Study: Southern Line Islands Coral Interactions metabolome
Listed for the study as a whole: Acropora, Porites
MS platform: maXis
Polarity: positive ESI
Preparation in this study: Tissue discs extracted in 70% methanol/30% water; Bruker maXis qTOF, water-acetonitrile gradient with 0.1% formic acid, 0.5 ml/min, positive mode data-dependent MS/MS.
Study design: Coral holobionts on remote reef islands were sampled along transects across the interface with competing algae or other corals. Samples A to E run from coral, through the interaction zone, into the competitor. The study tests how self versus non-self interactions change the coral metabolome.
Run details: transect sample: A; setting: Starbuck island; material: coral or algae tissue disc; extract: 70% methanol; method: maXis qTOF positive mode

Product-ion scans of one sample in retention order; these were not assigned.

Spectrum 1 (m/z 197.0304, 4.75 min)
91.052 (26), 100.954 (30), 105.940 (4), 116.933 (33), 116.976 (36), 120.952 (100), 122.951 (26), 124.086 (23), 128.960 (19), 134.940 (22), 135.051 (35), 136.945 (22), 138.869 (4), 138.959 (25), 156.961 (50), 157.904 (20), 158.970 (20), 160.945 (23), 161.000 (9), 164.119 (30), 174.977 (41)

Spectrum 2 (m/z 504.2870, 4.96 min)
111.041 (89), 167.149 (69), 173.117 (82), 190.143 (57), 195.121 (57), 205.161 (46), 215.094 (72), 233.114 (67), 261.135 (54), 263.097 (54), 264.121 (66), 265.096 (57), 265.128 (52), 291.237 (52), 309.196 (52), 322.184 (52), 335.137 (61), 340.897 (46), 350.876 (51), 368.962 (66), 372.887 (100), 382.877 (82), 386.774 (72), 388.812 (69), 390.320 (67), 418.266 (52), 422.110 (64), 428.801 (80), 430.299 (51), 444.803 (56), 445.896 (66), 461.218 (48), 464.348 (85), 466.831 (48), 484.335 (59), 500.776 (79)

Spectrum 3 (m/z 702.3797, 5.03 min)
198.085 (26), 229.084 (25), 249.109 (18), 251.230 (24), 255.107 (21), 261.028 (18), 262.251 (100), 280.260 (22), 281.259 (24), 306.050 (20), 349.290 (18), 406.268 (26), 461.197 (14), 466.044 (16), 473.671 (21), 477.221 (11), 490.782 (18), 495.272 (30), 519.988 (12), 527.239 (27), 536.806 (24), 544.767 (17), 548.215 (18), 550.384 (29), 559.504 (19), 577.116 (38), 589.238 (14), 594.749 (14), 607.142 (18), 622.699 (18), 658.686 (11), 669.766 (19), 679.449 (20), 698.365 (22), 699.170 (20), 699.393 (26)

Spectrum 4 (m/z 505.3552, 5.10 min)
89.033 (76), 95.088 (89), 133.980 (64), 175.129 (82), 180.073 (60), 182.926 (98), 236.166 (82), 250.178 (71), 253.042 (71), 256.993 (82), 266.170 (69), 267.161 (73), 291.159 (65), 292.955 (93), 303.816 (75), 312.146 (98), 337.159 (64), 339.187 (80), 344.652 (71), 360.316 (75), 361.795 (62), 368.882 (71), 370.826 (69), 374.843 (62), 374.916 (76), 385.995 (87), 388.810 (67), 388.983 (75), 389.232 (80), 391.274 (80), 399.871 (69), 412.300 (100), 432.378 (80), 433.269 (64), 486.257 (80), 501.538 (69)

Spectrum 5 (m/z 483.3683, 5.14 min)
112.073 (20), 117.095 (16), 118.870 (15), 138.063 (15), 175.113 (16), 181.119 (17), 199.142 (21), 213.158 (15), 217.093 (16), 225.161 (15), 229.147 (21), 251.183 (17), 289.138 (16), 295.202 (22), 295.256 (15), 302.187 (15), 311.278 (24), 318.199 (27), 319.241 (25), 320.240 (16), 322.205 (18), 336.136 (16), 337.251 (100), 338.254 (26), 338.392 (15), 358.233 (16), 379.109 (15), 383.189 (15), 399.186 (17), 412.286 (32), 412.397 (20), 413.277 (21), 413.287 (44), 425.199 (16), 464.872 (19), 479.045 (19)

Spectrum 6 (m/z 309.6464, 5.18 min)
48.026 (83), 107.088 (91), 110.108 (70), 112.080 (65), 113.987 (70), 149.097 (96), 155.006 (100), 159.105 (78), 160.073 (67), 176.103 (67), 195.106 (80), 211.112 (98), 229.148 (94), 231.250 (81), 233.112 (76), 239.148 (91), 244.117 (80), 244.140 (63), 249.194 (74), 253.129 (72), 256.152 (87), 260.914 (65), 262.146 (94), 284.075 (69), 284.182 (67), 291.935 (67), 292.101 (70)

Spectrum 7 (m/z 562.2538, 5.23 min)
120.082 (60), 121.084 (20), 142.066 (18), 183.101 (20), 192.948 (22), 267.147 (100), 268.148 (19), 295.145 (41), 324.116 (18), 339.198 (19), 351.167 (18), 369.180 (17), 370.161 (18), 381.162 (25), 385.218 (18), 392.206 (18), 393.777 (23), 401.660 (18), 415.657 (18), 423.134 (23), 430.687 (20), 443.663 (20), 446.686 (20), 464.168 (21), 464.207 (18), 466.182 (20), 475.181 (17), 488.692 (26), 490.219 (18), 494.197 (33), 504.254 (31), 505.262 (23), 515.230 (21), 519.068 (25), 521.470 (18), 539.702 (18)

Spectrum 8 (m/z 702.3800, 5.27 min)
133.095 (21), 212.212 (19), 222.826 (18), 245.242 (25), 262.252 (100), 263.251 (27), 280.263 (43), 281.267 (29), 302.080 (27), 331.152 (28), 333.267 (23), 337.163 (25), 375.147 (23), 390.183 (18), 474.756 (21), 475.823 (21), 492.809 (18), 493.264 (20), 519.259 (18), 526.765 (21), 529.216 (25), 545.535 (23), 546.824 (43), 548.669 (16), 559.788 (22), 560.909 (20), 565.760 (22), 574.209 (27), 592.239 (25), 595.134 (27), 646.374 (33), 653.315 (21), 684.346 (29), 698.361 (30), 699.314 (26), 700.593 (19)

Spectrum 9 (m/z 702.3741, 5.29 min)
107.967 (14), 117.099 (15), 181.082 (15), 196.202 (22), 220.030 (20), 222.876 (19), 233.130 (16), 245.233 (15), 251.241 (16), 261.025 (17), 261.044 (35), 262.250 (100), 263.256 (39), 264.245 (17), 264.284 (21), 280.266 (36), 282.262 (15), 289.115 (16), 301.112 (15), 320.272 (17), 431.891 (21), 437.205 (18), 484.704 (20), 506.799 (17), 516.822 (17), 522.803 (18), 526.925 (24), 536.319 (16), 546.861 (14), 583.129 (14), 589.737 (19), 595.207 (15), 631.172 (21), 699.103 (17), 699.322 (16), 699.714 (16)

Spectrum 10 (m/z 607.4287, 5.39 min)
107.086 (56), 223.138 (56), 244.977 (57), 250.163 (62), 251.162 (60), 256.167 (54), 287.000 (63), 325.121 (60), 327.141 (49), 335.207 (57), 359.259 (44), 369.250 (59), 376.877 (62), 381.224 (47), 381.434 (59), 382.294 (53), 389.182 (41), 411.852 (56), 422.294 (66), 444.825 (100), 454.219 (49), 476.957 (46), 500.247 (40), 517.248 (40), 527.177 (53), 529.469 (47), 540.388 (76), 548.296 (43), 560.047 (62), 572.056 (49), 584.264 (53), 591.140 (49), 591.784 (65), 605.252 (41), 605.370 (59), 605.419 (51)

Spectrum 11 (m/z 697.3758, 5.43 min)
120.080 (22), 151.077 (21), 158.936 (34), 181.085 (27), 215.182 (30), 261.032 (24), 262.248 (100), 262.294 (27), 279.248 (22), 280.264 (50), 338.129 (27), 351.127 (27), 353.275 (21), 358.652 (27), 369.150 (23), 388.228 (23), 389.190 (21), 391.281 (23), 410.795 (21), 482.442 (32), 492.041 (21), 514.788 (17), 522.394 (18), 524.812 (27), 535.287 (19), 557.032 (27), 576.344 (27), 587.053 (29), 588.235 (30), 590.850 (27), 593.155 (22), 601.200 (20), 660.396 (28), 695.322 (46), 695.336 (38), 695.451 (20)

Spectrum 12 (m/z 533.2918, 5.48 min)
94.062 (49), 206.129 (68), 213.039 (68), 221.106 (78), 226.055 (100), 231.131 (70), 253.204 (60), 307.189 (67), 307.236 (71), 314.874 (56), 333.987 (49), 337.185 (62), 340.909 (83), 352.127 (46), 368.176 (63), 370.179 (54), 377.321 (60), 377.441 (54), 378.842 (59), 380.234 (63), 381.220 (51), 389.225 (57), 413.842 (52), 418.935 (54), 419.844 (68), 423.117 (78), 459.968 (54), 461.865 (68), 462.400 (51), 466.926 (46), 469.316 (86), 471.341 (57), 504.798 (52), 530.646 (86), 531.297 (54), 531.330 (60)

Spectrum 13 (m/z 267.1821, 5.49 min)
98.983 (58), 99.857 (45), 116.899 (54), 116.989 (64), 123.080 (59), 130.072 (40), 133.033 (40), 140.987 (62), 155.974 (48), 166.070 (30), 172.099 (50), 189.083 (50), 197.113 (49), 198.113 (48), 199.123 (58), 201.081 (100), 205.847 (8), 210.054 (36), 212.160 (39), 213.900 (56), 214.098 (39), 219.101 (58), 233.985 (44), 237.098 (44), 244.886 (49)

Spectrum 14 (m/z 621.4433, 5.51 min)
121.100 (68), 125.102 (87), 154.083 (67), 176.132 (76), 185.095 (93), 213.028 (65), 220.937 (63), 234.954 (65), 262.262 (100), 267.129 (98), 269.219 (87), 337.080 (54), 365.104 (57), 367.840 (72), 373.288 (56), 395.478 (70), 409.155 (80), 427.222 (56), 435.265 (56), 437.199 (100), 438.198 (59), 457.807 (74), 462.820 (67), 467.310 (100), 506.226 (85), 522.253 (87), 522.312 (72), 526.013 (70), 531.353 (61), 536.306 (59), 559.737 (59), 578.889 (93), 586.388 (67), 600.420 (63), 610.115 (57), 618.358 (80)

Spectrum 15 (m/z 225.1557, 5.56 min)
97.070 (29), 107.090 (29), 108.081 (34), 110.970 (29), 112.990 (39), 115.971 (32), 119.960 (29), 122.042 (30), 138.964 (27), 139.076 (42), 149.021 (100), 151.028 (19), 156.968 (20), 158.964 (28), 158.994 (21), 166.962 (39), 171.092 (28), 178.911 (28), 179.031 (38), 185.100 (37), 216.094 (23), 217.076 (26)

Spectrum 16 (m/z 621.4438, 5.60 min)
118.103 (63), 212.122 (95), 223.126 (70), 232.052 (56), 235.100 (75), 257.153 (67), 265.129 (56), 273.145 (75), 281.170 (74), 292.190 (56), 297.271 (65), 307.152 (65), 317.178 (68), 318.978 (75), 338.180 (65), 338.836 (100), 348.826 (63), 358.159 (91), 372.250 (60), 407.309 (60), 408.048 (63), 416.746 (63), 427.238 (58), 443.303 (72), 448.978 (61), 453.180 (60), 470.779 (54), 489.682 (91), 502.962 (63), 504.803 (82), 506.831 (82), 508.257 (77), 529.780 (68), 533.291 (81), 565.288 (56), 586.398 (67)

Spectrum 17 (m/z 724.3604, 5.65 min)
141.057 (24), 156.071 (19), 265.100 (19), 266.031 (17), 283.012 (16), 298.136 (17), 300.291 (19), 315.065 (21), 335.167 (18), 354.342 (17), 359.958 (15), 365.104 (16), 372.685 (17), 397.229 (15), 427.064 (74), 428.062 (26), 429.046 (29), 435.863 (14), 437.187 (29), 445.073 (100), 446.080 (25), 446.128 (17), 447.072 (15), 450.806 (15), 460.036 (22), 463.303 (17), 472.253 (17), 508.274 (18), 538.793 (15), 579.823 (15), 609.756 (15), 614.725 (14), 654.369 (18), 706.327 (14), 707.380 (19), 722.419 (17)

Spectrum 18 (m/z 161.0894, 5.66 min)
95.019 (51), 96.024 (50), 98.099 (35), 98.972 (24), 99.951 (34), 105.030 (100), 106.993 (42), 116.971 (42), 118.972 (29), 120.040 (44), 124.009 (51), 129.064 (54), 132.091 (36), 133.005 (30), 133.960 (29), 135.093 (42), 138.021 (60), 139.005 (41), 142.009 (40), 144.132 (10), 146.086 (35), 147.025 (41), 148.970 (30), 149.021 (44), 156.030 (29)

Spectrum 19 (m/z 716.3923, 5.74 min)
96.075 (11), 114.934 (12), 135.116 (11), 137.099 (11), 175.145 (10), 189.124 (10), 194.191 (13), 194.999 (12), 206.195 (12), 214.124 (10), 247.238 (14), 259.240 (39), 260.231 (10), 261.037 (15), 262.036 (11), 274.993 (13), 276.266 (100), 277.264 (23), 281.136 (10), 294.279 (26), 295.290 (12), 296.279 (10), 312.301 (10), 353.087 (11), 353.229 (14), 417.266 (12), 433.355 (10), 438.188 (11), 438.267 (13), 460.261 (11), 491.206 (12), 494.870 (12), 518.157 (11), 606.711 (12), 625.300 (11), 625.802 (10)

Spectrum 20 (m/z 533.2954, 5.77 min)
119.078 (73), 143.092 (100), 151.003 (85), 175.035 (78), 176.915 (78), 186.041 (64), 245.042 (80), 265.151 (62), 277.197 (71), 277.703 (75), 291.064 (64), 292.203 (56), 303.157 (62), 305.139 (56), 307.162 (64), 313.139 (73), 313.942 (84), 321.956 (64), 326.946 (69), 348.160 (62), 355.091 (75), 374.238 (82), 379.008 (62), 380.051 (73), 396.154 (69), 405.803 (82), 427.892 (93), 435.941 (75), 440.107 (82), 441.369 (64), 443.235 (65), 471.798 (56), 473.317 (62), 476.905 (60), 487.319 (65), 531.338 (67)

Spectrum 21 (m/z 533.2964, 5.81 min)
120.029 (66), 135.000 (70), 143.082 (59), 151.030 (77), 151.066 (68), 153.059 (95), 163.080 (88), 229.183 (75), 247.237 (68), 250.251 (95), 255.941 (66), 263.133 (75), 281.076 (70), 289.135 (77), 291.050 (57), 303.975 (98), 305.132 (96), 320.240 (66), 336.067 (86), 346.895 (80), 357.172 (88), 368.970 (82), 371.221 (64), 373.283 (70), 375.243 (55), 381.414 (82), 385.149 (70), 393.129 (61), 408.349 (84), 412.340 (89), 414.323 (75), 433.940 (57), 451.245 (62), 465.267 (66), 531.214 (100), 531.356 (61)

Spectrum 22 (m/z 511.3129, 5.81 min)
131.091 (70), 133.102 (87), 140.138 (63), 143.011 (58), 146.047 (63), 148.114 (62), 157.104 (56), 169.103 (58), 184.078 (66), 185.132 (55), 210.068 (51), 215.177 (62), 231.086 (63), 231.125 (58), 239.173 (54), 240.181 (51), 250.065 (68), 257.190 (65), 258.187 (56), 258.946 (61), 264.189 (61), 274.205 (100), 277.093 (75), 280.186 (70), 286.953 (54), 290.148 (49), 296.875 (73), 312.202 (58), 346.102 (56), 380.851 (69), 388.812 (52), 409.049 (70), 448.164 (51), 486.326 (83), 509.261 (69), 509.292 (92)

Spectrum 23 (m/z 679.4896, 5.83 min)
107.090 (67), 107.967 (57), 149.132 (67), 163.057 (67), 163.149 (71), 165.128 (85), 174.132 (71), 175.145 (60), 176.150 (57), 177.162 (86), 241.197 (79), 243.204 (67), 251.127 (60), 252.105 (78), 260.206 (72), 261.147 (64), 261.220 (100), 317.060 (72), 335.134 (67), 337.269 (64), 401.125 (72), 403.145 (78), 435.193 (66), 447.271 (69), 451.795 (67), 471.906 (60), 499.178 (72), 515.772 (78), 530.719 (74), 530.778 (86), 535.222 (78), 577.016 (78), 578.739 (71), 599.014 (67), 638.714 (66), 677.029 (66)

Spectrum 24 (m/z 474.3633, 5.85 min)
129.048 (19), 130.997 (26), 142.051 (21), 149.128 (27), 167.134 (23), 171.112 (19), 179.062 (16), 211.140 (23), 220.931 (23), 235.133 (22), 246.012 (22), 255.120 (16), 256.132 (17), 258.289 (28), 264.264 (29), 275.125 (26), 277.182 (24), 289.152 (19), 293.095 (19), 294.277 (100), 320.304 (19), 343.168 (17), 346.206 (27), 352.085 (20), 362.254 (21), 364.221 (16), 374.819 (27), 386.101 (25), 388.914 (19), 398.491 (23), 413.894 (23), 416.229 (38), 418.213 (23), 429.333 (23), 438.300 (17), 469.794 (23)

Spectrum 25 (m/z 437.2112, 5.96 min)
97.066 (100), 125.057 (78), 134.936 (93), 144.192 (67), 156.096 (67), 157.077 (72), 164.918 (70), 181.084 (70), 182.128 (65), 183.158 (76), 187.109 (82), 197.128 (76), 210.845 (70), 228.100 (74), 246.112 (85), 251.105 (83), 253.165 (74), 274.990 (74), 283.189 (78), 285.929 (94), 291.176 (94), 295.194 (82), 303.115 (78), 306.866 (72), 313.209 (74), 315.167 (96), 324.134 (80), 331.185 (83), 337.229 (72), 342.862 (78), 383.820 (70), 395.188 (80), 395.216 (74), 399.903 (74), 404.229 (72), 423.932 (69)

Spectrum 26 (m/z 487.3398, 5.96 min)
59.031 (89), 95.084 (62), 121.093 (76), 133.097 (56), 135.079 (76), 147.115 (68), 151.111 (81), 156.029 (76), 161.094 (79), 161.125 (89), 172.051 (76), 182.050 (71), 192.177 (64), 205.184 (65), 220.100 (70), 225.110 (62), 227.181 (57), 233.190 (100), 235.149 (59), 241.147 (54), 265.174 (57), 295.269 (78), 316.207 (73), 355.035 (54), 358.226 (62), 362.855 (70), 364.187 (70), 369.318 (65), 372.069 (62), 383.146 (59), 385.065 (56), 385.237 (62), 392.841 (64), 428.864 (67), 453.078 (56), 455.114 (62)

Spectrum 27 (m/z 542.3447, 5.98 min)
104.107 (47), 184.072 (100), 185.068 (22), 185.084 (34), 185.130 (18), 189.045 (23), 192.056 (17), 196.107 (25), 199.033 (22), 201.162 (17), 215.034 (19), 216.086 (28), 219.142 (24), 243.046 (27), 245.972 (19), 249.191 (25), 283.193 (28), 284.179 (29), 291.211 (23), 349.261 (18), 357.026 (21), 376.865 (18), 382.030 (30), 386.470 (21), 387.915 (25), 395.462 (26), 424.469 (21), 428.848 (18), 431.014 (23), 433.933 (22), 441.499 (23), 473.123 (19), 497.176 (24), 499.482 (34), 515.760 (21), 540.276 (36)

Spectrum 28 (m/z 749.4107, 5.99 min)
142.039 (46), 245.148 (45), 246.078 (68), 256.129 (63), 293.068 (57), 300.126 (54), 311.145 (37), 324.131 (49), 333.239 (38), 335.196 (66), 362.015 (60), 367.214 (54), 368.952 (62), 377.403 (46), 405.095 (45), 437.094 (32), 437.194 (100), 438.196 (77), 481.022 (51), 488.181 (46), 495.978 (57), 498.028 (28), 513.263 (32), 542.968 (66), 562.825 (54), 576.979 (43), 589.201 (72), 594.198 (52), 629.199 (49), 632.764 (46), 633.044 (69), 639.732 (63), 672.187 (35), 680.370 (91), 746.448 (69), 747.449 (38)

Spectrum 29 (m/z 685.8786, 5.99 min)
145.049 (57), 158.964 (58), 175.148 (43), 179.084 (42), 191.177 (44), 200.158 (53), 203.063 (48), 224.132 (47), 254.082 (59), 269.261 (42), 272.294 (42), 323.848 (43), 352.094 (48), 359.663 (49), 361.262 (49), 370.199 (56), 393.288 (44), 406.674 (62), 413.251 (100), 417.177 (56), 417.380 (91), 418.772 (42), 420.811 (78), 421.179 (44), 421.217 (43), 432.847 (46), 460.160 (42), 498.797 (51), 505.205 (42), 525.291 (46), 557.384 (60), 602.147 (44), 651.247 (57), 668.708 (72), 683.343 (57), 683.821 (52)

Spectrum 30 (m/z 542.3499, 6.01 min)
104.104 (41), 133.074 (25), 155.006 (27), 159.114 (19), 179.087 (19), 183.118 (20), 184.043 (18), 184.071 (100), 185.073 (18), 229.112 (18), 249.134 (20), 258.104 (20), 261.190 (19), 297.178 (18), 299.078 (19), 301.047 (21), 315.030 (20), 321.174 (22), 323.146 (19), 332.171 (19), 351.112 (28), 361.893 (21), 386.927 (18), 400.297 (26), 404.477 (19), 409.110 (22), 429.846 (17), 441.925 (19), 451.715 (19), 464.890 (18), 506.172 (21), 524.292 (25), 524.339 (26), 538.344 (19), 539.279 (20), 540.280 (24)

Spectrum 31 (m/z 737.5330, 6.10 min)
123.075 (25), 175.129 (23), 177.033 (24), 240.943 (23), 298.218 (21), 321.175 (39), 322.134 (24), 322.245 (24), 332.065 (23), 349.264 (23), 407.299 (22), 417.192 (23), 431.885 (25), 436.165 (27), 437.192 (100), 438.189 (33), 439.184 (22), 451.380 (26), 453.174 (27), 453.189 (38), 465.807 (22), 476.791 (21), 481.138 (29), 492.654 (27), 520.216 (23), 526.084 (25), 535.258 (42), 555.242 (27), 556.861 (23), 597.763 (26), 615.232 (21), 618.757 (33), 629.182 (23), 653.960 (25), 700.323 (25), 724.398 (29)

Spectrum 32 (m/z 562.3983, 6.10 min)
99.049 (26), 104.107 (100), 105.109 (28), 127.106 (33), 129.070 (29), 132.101 (57), 173.094 (27), 175.150 (32), 178.105 (33), 197.131 (23), 223.964 (31), 252.146 (24), 271.164 (27), 277.209 (28), 279.157 (37), 281.206 (22), 330.837 (26), 348.884 (34), 353.251 (27), 358.154 (35), 359.251 (34), 368.878 (23), 376.961 (23), 386.821 (39), 394.049 (34), 394.954 (29), 430.856 (22), 445.085 (22), 461.291 (24), 462.202 (27), 463.255 (23), 471.180 (29), 506.229 (24), 539.050 (31), 545.381 (27), 552.876 (23)

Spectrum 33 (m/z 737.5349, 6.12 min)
133.102 (72), 163.075 (48), 168.036 (52), 175.134 (80), 187.109 (46), 294.125 (45), 299.105 (54), 325.120 (49), 343.146 (54), 349.197 (59), 354.142 (68), 382.250 (45), 389.888 (44), 408.160 (44), 437.201 (100), 438.192 (62), 450.543 (58), 472.139 (56), 483.451 (54), 504.712 (56), 517.477 (58), 524.515 (90), 532.302 (45), 546.991 (56), 571.170 (68), 580.862 (45), 585.799 (45), 591.061 (45), 602.981 (51), 603.113 (45), 613.205 (54), 646.216 (48), 670.983 (75), 691.330 (61), 710.250 (51), 715.442 (45)

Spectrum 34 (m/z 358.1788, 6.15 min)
97.029 (31), 106.077 (27), 121.100 (24), 133.079 (28), 139.036 (27), 147.031 (26), 149.021 (27), 155.021 (26), 156.031 (27), 158.998 (25), 159.117 (27), 173.029 (30), 173.128 (33), 196.112 (62), 197.123 (34), 199.033 (33), 228.063 (37), 233.036 (24), 235.186 (24), 235.995 (24), 237.060 (38), 242.110 (27), 249.178 (29), 258.274 (25), 268.129 (32), 272.918 (33), 277.138 (100), 278.146 (37), 281.133 (27), 291.102 (30), 293.052 (60), 294.047 (30), 311.068 (51), 324.888 (26), 334.100 (26), 356.263 (27)

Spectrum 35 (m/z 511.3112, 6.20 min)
103.055 (32), 104.105 (100), 117.093 (30), 123.079 (38), 127.032 (28), 133.083 (34), 135.054 (28), 135.114 (47), 136.117 (28), 151.066 (34), 155.078 (28), 157.102 (27), 163.142 (28), 169.064 (29), 173.099 (30), 173.130 (48), 178.102 (39), 180.095 (27), 187.145 (31), 199.151 (27), 205.116 (32), 213.120 (27), 215.182 (40), 218.217 (28), 220.062 (30), 247.159 (27), 257.155 (31), 257.183 (54), 259.205 (30), 283.142 (30), 286.316 (29), 287.037 (28), 289.143 (37), 322.881 (28), 396.217 (34), 508.559 (38)

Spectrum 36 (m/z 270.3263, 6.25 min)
59.943 (8), 64.943 (8), 66.912 (8), 98.990 (11), 124.986 (4), 132.084 (9), 144.104 (12), 145.080 (8), 150.920 (10), 156.175 (7), 157.100 (7), 157.180 (9), 158.188 (100), 159.190 (15), 162.119 (2), 163.030 (7), 165.054 (10), 165.978 (7), 167.067 (9), 170.021 (6), 181.038 (7), 183.062 (6), 184.105 (5), 185.122 (6), 198.930 (8), 201.117 (9), 207.034 (8), 207.082 (9), 208.756 (3), 237.104 (8), 238.104 (7), 243.046 (6), 251.099 (3), 253.109 (6), 267.989 (6)

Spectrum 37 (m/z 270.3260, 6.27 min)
68.919 (27), 95.082 (91), 98.981 (42), 100.980 (36), 105.077 (32), 121.098 (42), 129.073 (58), 130.067 (48), 133.065 (17), 153.018 (34), 155.884 (66), 156.180 (34), 158.188 (100), 159.051 (38), 159.188 (48), 160.087 (46), 162.103 (42), 168.049 (39), 195.105 (40), 196.107 (46), 200.121 (30), 203.841 (12), 204.936 (28), 220.165 (27), 227.043 (38), 232.188 (39), 234.954 (40), 251.120 (42), 256.884 (29), 265.158 (50), 268.187 (36)

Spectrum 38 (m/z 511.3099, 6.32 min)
104.106 (100), 108.054 (31), 111.083 (28), 115.077 (31), 129.071 (32), 132.101 (28), 132.121 (34), 143.102 (30), 147.081 (28), 161.132 (34), 185.045 (40), 189.853 (29), 194.000 (34), 237.146 (38), 242.280 (47), 243.220 (28), 283.052 (32), 325.178 (34), 326.839 (33), 340.967 (30), 341.920 (28), 345.669 (34), 361.216 (33), 381.716 (41), 382.212 (34), 382.239 (29), 385.085 (29), 386.896 (32), 401.222 (59), 411.170 (28), 429.268 (37), 457.053 (30), 486.813 (30), 487.315 (33), 506.521 (45), 508.310 (32)

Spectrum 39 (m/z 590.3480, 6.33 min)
104.106 (83), 105.112 (31), 128.958 (31), 129.075 (40), 130.111 (31), 147.120 (31), 169.090 (28), 191.064 (31), 232.966 (30), 243.186 (31), 266.177 (41), 293.058 (31), 306.176 (31), 324.866 (37), 340.196 (34), 351.213 (30), 359.195 (32), 367.115 (30), 385.285 (28), 386.293 (29), 398.821 (31), 399.016 (32), 400.484 (27), 419.167 (27), 434.824 (28), 462.237 (27), 467.933 (32), 478.741 (34), 482.796 (31), 511.276 (27), 513.182 (29), 520.226 (37), 527.277 (34), 531.242 (100), 532.248 (65), 555.741 (27)

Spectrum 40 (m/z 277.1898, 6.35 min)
73.005 (35), 125.102 (18), 131.002 (22), 132.002 (23), 136.113 (22), 142.992 (32), 149.021 (100), 152.954 (32), 154.081 (14), 155.083 (21), 164.975 (16), 179.071 (32), 192.012 (24), 193.059 (35), 198.100 (27), 198.936 (49), 199.927 (18), 200.922 (24), 208.138 (18), 210.109 (20), 211.002 (21), 216.938 (41), 224.132 (23), 229.012 (20), 234.952 (40), 235.950 (15), 236.949 (21), 242.910 (30), 260.122 (50), 260.965 (29), 274.153 (20)
